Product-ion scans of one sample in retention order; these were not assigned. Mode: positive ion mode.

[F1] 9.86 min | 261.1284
107.089=999;154.024=530;176.115=287;202.133=513;
204.113=869;204.862=417;218.170=608;230.838=947

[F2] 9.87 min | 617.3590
203.135=217;219.123=252;219.169=999;317.083=217;
336.129=322;351.125=495;391.207=225;411.242=225;
477.232=241;477.984=208;478.213=244;550.499=246;
558.005=263;558.988=208

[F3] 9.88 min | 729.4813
109.101=56;120.956=59;170.073=87;189.090=62;
195.000=999;223.096=39;419.225=55;433.232=99;
535.486=147;536.476=62;537.469=45;538.486=46;
558.521=41;729.471=162

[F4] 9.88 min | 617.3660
119.082=332;121.065=317;219.174=999;219.216=241;
220.177=347;296.211=244;351.088=247;351.120=439;
539.172=283;539.986=396;550.458=323;557.974=250;
558.464=332;615.568=652

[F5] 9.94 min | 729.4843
120.963=75;121.104=80;176.990=150;194.964=291;
194.998=999;196.003=101;299.264=94;325.262=74;
419.186=84;433.225=122;535.439=86;537.474=167;
669.423=92;727.933=72

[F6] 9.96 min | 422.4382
97.105=132;174.925=93;183.100=136;187.128=87;
214.211=97;215.178=100;247.147=87;284.292=87;
337.274=86;340.266=179;340.334=999;341.304=152;
341.344=199;386.221=89

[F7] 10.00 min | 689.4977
109.097=98;123.103=102;169.045=100;198.083=103;
300.265=120;313.272=191;465.226=149;505.311=132;
510.459=108;551.502=294;577.370=233;578.373=114;
579.397=344;689.489=999

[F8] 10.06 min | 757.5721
176.996=335;194.976=288;195.007=999;198.978=240;
315.203=199;419.237=247;432.220=340;432.251=263;
447.269=300;515.421=201;563.513=230;645.481=201;
754.487=271;755.524=731

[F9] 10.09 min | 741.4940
95.081=131;126.051=265;170.045=189;170.079=806;
188.092=368;189.098=138;195.002=999;198.971=311;
419.218=157;523.468=158;549.477=136;739.167=166;
739.465=310;741.491=729

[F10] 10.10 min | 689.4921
95.085=43;125.121=41;299.252=82;313.275=54;
375.181=41;465.246=66;466.258=47;531.426=77;
551.487=59;551.523=43;577.370=293;578.351=109;
629.415=57;689.485=999

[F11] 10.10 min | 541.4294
132.084=158;175.010=153;175.106=128;175.120=126;
251.189=123;261.115=706;298.977=153;329.162=156;
401.268=284;402.279=163;480.366=133;496.529=123;
539.445=142;541.425=999

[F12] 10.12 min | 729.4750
121.095=63;194.966=111;195.003=999;196.008=50;
299.272=90;419.217=121;433.230=79;535.471=118;
537.506=56;538.499=61;558.452=68;683.418=54;
684.430=82;727.476=81

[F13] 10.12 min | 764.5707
170.075=148;170.094=170;191.128=129;192.144=229;
198.976=419;365.055=128;453.233=122;508.317=122;
522.368=150;719.496=215;719.522=191;760.551=147;
762.515=146;764.569=999

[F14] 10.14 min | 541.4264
167.998=372;225.119=160;228.034=156;261.106=362;
333.093=182;401.142=266;401.175=160;401.272=999;
434.060=170;459.969=184;491.794=182;497.324=162;
539.452=170;541.432=661

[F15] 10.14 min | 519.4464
98.983=999;99.072=141;119.073=171;129.980=106;
159.020=220;167.996=249;190.129=125;191.782=115;
200.996=89;218.090=125;267.179=156;351.232=128;
379.273=184;477.400=86

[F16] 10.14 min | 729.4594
194.944=55;195.000=999;299.254=44;415.234=73;
431.131=52;433.233=85;535.432=46;535.479=130;
537.438=63;537.486=94;538.482=48;557.272=46;
605.381=46;683.381=52

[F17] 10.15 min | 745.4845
99.049=67;168.022=75;170.106=72;195.002=999;
299.264=88;300.258=64;419.234=112;550.519=87;
575.468=81;683.421=93;684.405=127;684.447=86;
743.454=103;743.495=153

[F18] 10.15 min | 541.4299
109.079=174;116.954=135;137.135=186;157.096=137;
260.111=148;261.108=707;268.250=176;346.165=153;
372.152=151;401.266=999;402.235=206;402.280=394;
415.977=148;539.332=213

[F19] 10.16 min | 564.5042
98.957=190;98.981=999;124.015=177;141.158=148;
231.203=141;257.199=158;305.050=154;309.297=217;
379.282=348;561.301=173;561.323=160;561.395=253;
562.427=223;562.508=217

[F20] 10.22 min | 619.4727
393.976=438;415.973=533;456.051=344;476.022=363;
477.921=391;477.998=559;478.034=415;539.885=336;
539.971=790;540.008=999;557.967=306;558.000=363;
558.037=565;617.445=332

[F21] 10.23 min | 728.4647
95.071=90;101.078=79;194.991=993;195.006=999;
299.262=101;327.079=94;415.187=77;419.183=94;
433.213=135;535.494=116;536.504=81;579.326=109;
683.378=118;683.443=248

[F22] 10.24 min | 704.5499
190.121=326;245.118=254;281.138=188;286.140=762;
304.161=540;322.164=999;323.164=150;350.161=466;
351.156=109;434.291=307;435.285=110;462.285=288;
546.422=182;593.410=139

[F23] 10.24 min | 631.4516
226.058=90;237.084=84;309.089=86;357.165=97;
393.960=87;449.270=126;551.208=97;563.467=999;
564.390=131;564.468=411;593.397=85;623.032=132;
628.540=87;629.448=292

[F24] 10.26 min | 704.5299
190.124=401;240.152=172;245.107=254;281.128=205;
286.149=561;304.161=750;322.167=789;323.166=210;
324.187=187;350.087=178;350.158=999;434.278=489;
462.216=316;462.285=372

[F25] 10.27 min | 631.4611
287.183=134;287.213=228;293.055=152;373.923=135;
449.319=192;450.261=130;460.345=144;563.477=999;
563.536=135;564.473=410;590.440=213;621.958=199;
622.051=335;629.452=259

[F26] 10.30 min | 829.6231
118.074=55;146.931=74;217.105=64;277.084=55;
316.109=55;375.202=55;584.270=56;698.471=60;
711.022=57;765.415=55;771.613=55;781.034=62;
826.477=57;829.629=999

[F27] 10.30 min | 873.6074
115.070=680;233.157=697;252.898=839;335.036=537;
353.296=680;401.234=747;488.348=604;534.306=621;
547.063=571;750.173=546;753.513=999;764.517=604;
774.924=579;871.694=621

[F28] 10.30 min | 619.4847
291.932=125;331.963=168;331.984=150;336.999=126;
392.015=151;393.988=245;395.970=257;413.990=264;
415.964=126;456.014=257;477.974=522;540.018=999;
558.015=166;558.070=189

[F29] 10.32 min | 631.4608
131.081=190;151.135=164;449.284=149;563.386=293;
563.440=427;563.485=523;564.483=318;564.520=301;
572.465=199;589.382=192;622.060=192;629.400=545;
629.455=999;629.662=160

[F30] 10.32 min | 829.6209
113.129=147;133.051=156;217.085=131;219.107=139;
258.920=128;267.216=140;284.977=142;285.016=147;
433.168=181;739.170=139;744.980=162;766.471=144;
785.435=130;829.632=999

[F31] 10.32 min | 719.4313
123.118=106;176.983=179;193.014=94;195.002=999;
309.117=96;327.090=98;419.225=98;523.423=91;
523.460=122;525.445=103;525.531=94;715.495=91;
717.380=138;717.501=155

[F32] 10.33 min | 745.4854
137.118=70;138.138=82;195.002=999;196.000=146;
237.216=66;413.195=77;447.236=98;526.341=69;
549.470=91;551.443=75;663.364=85;743.469=154;
743.524=120;745.485=105

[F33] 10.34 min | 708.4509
495.158=413;495.260=668;495.289=640;496.213=268;
496.301=281;551.241=468;551.319=999;551.359=822;
552.337=523;552.373=416;607.381=996;608.398=576;
663.470=830;664.457=347

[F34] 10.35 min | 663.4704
439.186=268;439.217=220;495.131=130;495.246=683;
495.280=999;496.172=118;496.268=272;497.230=114;
551.222=108;551.348=651;552.297=131;552.320=162;
607.389=259;607.432=158

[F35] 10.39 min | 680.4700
149.112=215;439.167=287;439.201=347;440.197=192;
495.244=999;496.244=568;497.252=197;551.313=904;
552.325=347;607.364=750;607.401=652;608.384=308;
608.423=303;663.435=421

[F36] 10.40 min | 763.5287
97.079=184;98.060=194;101.063=999;198.978=251;
218.923=195;219.080=205;232.088=182;268.907=249;
284.892=171;385.078=197;510.272=167;547.305=186;
550.524=184;667.736=177

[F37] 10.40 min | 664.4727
147.126=112;439.187=444;440.207=124;440.271=111;
495.245=999;496.236=309;496.265=425;523.475=192;
551.312=537;551.346=429;552.332=177;552.365=229;
607.352=115;607.412=146

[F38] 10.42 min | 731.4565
195.003=999;195.042=212;313.295=116;433.195=182;
433.275=124;433.328=113;537.469=153;686.461=269;
686.500=264;686.603=117;687.424=187;687.524=214;
687.588=123;729.538=165

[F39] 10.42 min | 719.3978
149.107=274;194.986=999;195.012=909;195.991=169;
299.250=203;495.324=172;523.388=238;524.406=169;
524.484=166;551.295=248;551.396=180;607.309=182;
607.378=168;717.419=199

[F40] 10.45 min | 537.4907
109.089=31;254.250=39;281.192=33;281.299=147;
282.273=999;283.272=237;284.265=38;299.254=32;
299.311=128;299.355=49

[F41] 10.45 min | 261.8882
179.088=535;180.783=340;186.077=474;232.851=999;
237.996=793

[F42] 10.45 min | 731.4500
136.115=115;176.992=213;194.951=204;195.006=999;
314.187=110;419.201=206;433.233=193;535.503=109;
538.499=112;538.552=109;686.442=127;729.430=152;
729.507=144;731.455=440

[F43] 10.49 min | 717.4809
99.101=58;195.009=999;299.254=50;313.280=49;
401.180=68;419.193=71;419.234=67;466.229=49;
490.513=55;523.399=60;523.504=191;545.404=74;
546.443=60;572.211=49

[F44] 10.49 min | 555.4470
117.069=814;175.144=673;221.174=575;228.147=868;
261.130=673;275.139=923;391.993=651;415.210=999;
415.303=901;470.213=597;552.421=630;552.643=608;
553.381=857;553.431=717

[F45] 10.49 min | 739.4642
95.051=432;177.182=266;195.000=999;198.977=695;
212.113=296;287.194=271;311.258=385;362.225=274;
413.206=277;423.172=385;523.500=249;549.465=293;
697.299=249;704.453=282

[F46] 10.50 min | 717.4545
109.101=84;120.959=83;163.993=53;166.178=59;
194.999=999;195.952=49;196.010=124;197.011=74;
225.205=50;490.216=51;523.486=214;524.491=93;
545.442=64;545.475=88

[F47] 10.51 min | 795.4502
198.967=126;217.003=108;283.176=111;284.983=90;
314.167=106;467.296=133;626.281=134;733.488=94;
735.599=98;739.446=133;755.462=90;755.542=102;
793.509=175;795.447=999

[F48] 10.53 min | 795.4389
127.031=631;146.911=500;157.984=493;198.982=999;
216.980=618;299.287=598;371.311=506;451.734=670;
608.391=545;703.518=513;739.432=533;755.524=533;
756.503=716;793.464=762

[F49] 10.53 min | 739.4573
115.035=170;120.077=171;137.128=181;176.985=205;
194.999=286;198.968=999;287.185=166;391.290=238;
433.225=198;497.198=281;523.460=168;601.339=190;
736.457=221;737.484=208

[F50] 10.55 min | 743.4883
194.982=839;195.009=999;195.997=151;196.034=118;
198.935=148;198.949=144;367.261=119;419.192=121;
431.237=120;551.443=294;741.387=250;741.473=273;
741.531=206;741.567=182

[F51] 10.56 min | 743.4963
194.976=999;195.018=918;433.269=230;549.543=277;
551.424=181;572.571=149;573.562=147;577.394=166;
577.497=300;739.471=162;740.534=164;741.302=150;
741.542=169;741.586=211

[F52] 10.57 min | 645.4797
187.077=143;287.198=108;295.054=94;309.109=113;
541.213=94;577.368=248;577.426=339;577.489=999;
577.582=376;578.385=121;578.444=143;578.500=363;
578.541=226;578.595=122

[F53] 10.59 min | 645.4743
107.082=44;167.993=133;177.160=54;183.095=42;
188.160=46;264.053=59;265.120=43;287.207=44;
321.241=47;577.479=999;578.484=208;579.492=59;
580.486=44;642.600=64

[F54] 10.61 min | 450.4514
118.964=159;179.937=107;226.983=117;329.077=109;
368.283=138;368.355=614;368.400=999;369.349=361;
369.379=254;369.432=340;370.340=116;370.413=180;
390.710=112;450.449=223

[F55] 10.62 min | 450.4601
117.956=132;122.087=103;125.074=103;128.997=74;
144.125=101;181.072=80;324.892=83;348.089=100;
368.351=735;368.381=999;368.742=76;369.338=175;
369.382=507;370.344=177

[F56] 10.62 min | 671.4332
227.004=452;234.114=573;303.134=662;371.959=585;
408.045=439;408.262=446;488.950=452;539.404=439;
627.521=452;646.375=656;667.857=515;669.199=999;
669.385=974;669.572=821

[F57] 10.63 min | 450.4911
116.097=132;130.129=110;152.152=99;229.002=116;
368.296=298;368.368=999;368.407=502;369.369=261;
369.414=246;370.314=166;370.387=98;370.422=138;
448.172=99;450.497=218

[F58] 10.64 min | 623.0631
152.985=182;173.095=179;269.920=182;371.961=304;
393.957=279;413.952=501;415.954=264;455.962=230;
475.989=388;477.961=479;539.990=999;540.961=194;
557.996=579;558.033=384

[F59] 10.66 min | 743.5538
143.159=81;195.010=999;196.006=101;198.972=100;
299.251=133;300.274=81;419.160=148;419.207=104;
419.261=104;447.265=102;523.433=122;549.481=96;
578.409=84;741.543=107

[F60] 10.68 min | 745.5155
111.107=94;176.993=83;194.999=999;195.016=638;
195.051=247;419.182=174;434.351=78;447.272=112;
551.510=85;571.379=89;571.407=78;578.461=101;
742.592=77;743.398=169

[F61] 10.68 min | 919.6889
214.084=115;231.129=142;237.084=163;293.156=162;
294.179=107;311.118=115;311.319=120;312.052=125;
465.334=114;680.575=104;856.347=121;915.674=151;
915.741=107;919.703=999

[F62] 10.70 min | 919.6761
109.105=918;276.096=747;292.681=706;293.087=817;
310.290=848;322.983=989;354.301=645;364.413=747;
449.082=727;505.290=999;676.343=757;766.419=706;
850.666=716;917.543=918

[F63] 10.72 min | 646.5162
98.989=154;109.083=181;167.992=149;253.143=144;
300.290=197;349.234=174;432.258=163;577.411=429;
577.453=781;577.511=999;578.461=673;578.502=388;
579.479=159;579.527=232

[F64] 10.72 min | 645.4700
187.075=115;233.072=122;577.295=208;577.359=157;
577.470=704;577.527=999;578.409=187;578.451=184;
578.485=305;578.510=308;578.542=347;579.432=168;
579.530=144;643.475=132

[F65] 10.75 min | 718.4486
95.088=99;95.101=101;191.177=90;195.012=999;
299.277=95;323.258=89;508.328=105;523.436=102;
523.508=207;523.545=103;524.498=122;524.535=91;
607.475=93;715.657=90

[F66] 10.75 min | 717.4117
194.999=999;401.086=89;419.310=106;523.385=86;
523.432=147;523.514=112;524.451=152;524.491=102;
528.119=89;545.430=125;545.491=100;546.415=89;
549.458=83;717.414=235

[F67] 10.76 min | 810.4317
101.072=716;198.973=907;295.178=683;313.276=849;
333.049=824;371.173=749;629.633=658;739.440=849;
739.482=999;739.615=674;740.463=999;741.481=691;
758.212=824;806.638=832

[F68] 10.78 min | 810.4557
117.061=761;198.990=970;272.963=704;274.035=809;
291.069=761;396.191=780;541.099=904;578.477=694;
725.989=723;739.434=913;740.371=999;741.481=856;
806.614=885;807.652=856

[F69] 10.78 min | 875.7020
110.108=149;189.094=142;285.051=134;509.245=144;
539.459=149;708.584=155;740.396=169;795.524=134;
816.476=157;830.819=159;872.527=176;872.984=147;
873.157=169;875.696=999

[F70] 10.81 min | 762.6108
172.059=749;251.190=693;299.275=643;372.454=518;
437.110=506;437.212=630;538.265=780;561.202=512;
591.259=531;604.116=506;650.439=999;650.526=649;
651.379=718;651.475=524

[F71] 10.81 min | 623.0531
188.117=255;225.933=298;291.940=243;330.888=336;
331.974=243;393.964=495;415.990=353;478.002=579;
479.004=243;540.020=811;540.049=684;541.008=284;
577.544=281;623.058=999

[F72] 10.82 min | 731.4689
124.064=175;176.996=167;195.002=999;195.019=818;
197.023=160;207.003=133;419.207=222;433.238=145;
433.267=115;536.525=191;537.491=166;559.454=112;
729.505=139;729.599=109

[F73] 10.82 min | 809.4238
501.060=335;537.227=355;581.189=411;691.369=370;
723.499=335;727.389=441;739.441=943;739.530=350;
740.443=999;749.403=335;805.617=695;806.635=700;
806.672=456;807.502=360

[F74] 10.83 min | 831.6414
111.044=609;225.064=999;238.998=688;309.283=595;
337.231=575;341.012=794;355.127=615;358.800=860;
373.139=642;423.270=622;523.476=622;614.416=595;
765.283=655;787.349=701

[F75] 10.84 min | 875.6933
119.070=496;198.970=454;241.029=695;268.143=624;
395.133=539;451.244=645;583.379=638;618.820=524;
708.310=460;709.449=482;785.350=503;872.724=475;
872.792=808;873.574=999

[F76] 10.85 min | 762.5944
98.072=172;107.076=183;110.060=193;198.967=479;
199.924=172;306.074=185;336.174=283;424.157=172;
435.190=237;538.298=180;650.472=432;651.515=183;
759.584=201;762.602=999

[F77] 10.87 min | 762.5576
137.150=351;176.121=314;184.061=368;226.964=317;
380.244=317;413.338=347;418.226=391;423.184=388;
483.157=321;539.452=381;607.595=378;650.408=358;
650.469=999;706.813=317

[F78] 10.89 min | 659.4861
190.152=116;261.143=101;315.238=84;316.235=165;
416.406=97;591.329=123;591.390=242;591.451=342;
591.516=999;591.622=135;592.422=138;592.515=386;
592.549=236;592.598=110

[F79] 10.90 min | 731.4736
95.091=96;97.116=106;117.962=90;137.139=110;
169.948=89;194.980=317;195.011=999;299.280=150;
401.144=85;419.220=158;433.212=100;535.509=102;
537.521=129;592.522=232

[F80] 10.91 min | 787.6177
139.077=999;268.006=547;497.433=691;527.178=797;
584.058=624;628.599=566;684.006=730;685.400=595;
720.474=586;739.408=509;785.149=518;785.528=826;
785.723=855;786.032=614

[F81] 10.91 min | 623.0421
184.171=239;247.932=187;263.812=195;270.957=223;
289.964=213;393.943=249;416.934=205;474.385=195;
475.966=193;477.979=221;540.041=601;619.346=213;
621.430=180;623.041=999

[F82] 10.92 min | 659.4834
167.994=35;239.091=39;301.210=36;315.230=61;
396.344=50;455.274=49;591.353=77;591.397=50;
591.497=999;591.608=84;592.492=343;593.344=38;
593.387=51;593.511=109

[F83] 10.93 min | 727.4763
167.992=176;176.996=107;195.005=999;299.253=176;
313.264=99;339.258=93;535.478=120;536.473=108;
591.498=669;592.502=209;593.500=139;616.744=101;
685.445=360;686.435=146

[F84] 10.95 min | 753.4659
195.003=210;197.108=210;198.979=999;199.975=380;
313.253=166;423.188=518;437.217=203;489.265=196;
497.235=299;547.203=198;582.379=196;636.497=180;
730.466=254;751.482=462

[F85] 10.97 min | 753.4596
194.992=320;198.977=999;301.198=204;323.185=172;
379.126=164;423.187=502;424.209=220;437.203=234;
475.225=168;512.235=256;535.463=172;625.230=155;
715.632=152;751.448=341

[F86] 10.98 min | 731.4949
106.072=49;176.989=92;195.002=999;196.017=59;
299.265=56;313.255=95;401.247=47;419.203=128;
433.235=103;535.473=75;537.475=49;537.515=51;
551.501=66;559.456=74

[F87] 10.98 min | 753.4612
194.978=184;198.966=999;216.983=298;423.184=633;
424.188=213;437.177=425;455.196=235;462.489=205;
475.216=177;475.251=315;535.435=268;686.438=192;
751.457=361;753.462=811

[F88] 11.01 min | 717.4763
95.087=39;120.965=49;137.130=47;164.008=35;
195.003=999;195.061=36;225.206=37;269.224=40;
523.480=169;545.464=75;547.458=46;551.534=45;
672.468=41;717.483=150

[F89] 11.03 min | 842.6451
157.050=289;180.116=308;419.331=289;489.209=357;
728.501=365;730.426=334;730.486=862;730.802=999;
731.445=437;733.458=433;799.508=304;802.021=254;
818.291=273;840.546=330

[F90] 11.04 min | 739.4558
111.114=137;158.977=125;194.999=375;198.973=754;
200.978=146;215.176=133;216.984=302;287.205=206;
423.143=114;423.211=160;445.246=127;699.445=123;
700.463=150;739.450=999

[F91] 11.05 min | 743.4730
95.078=60;195.002=999;198.965=117;221.034=55;
299.238=94;419.219=102;475.242=68;549.447=69;
549.493=66;551.479=85;633.410=96;699.440=55;
741.451=74;743.473=92

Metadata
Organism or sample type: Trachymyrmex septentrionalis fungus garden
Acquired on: maXis
Extract: DCM:MeOH 2:1
Method: C18 UHPLC, maXis Q-TOF ESI
Material: fungus garden
Project: 20180213 NSF FGA metadata MassIVE
MassIVE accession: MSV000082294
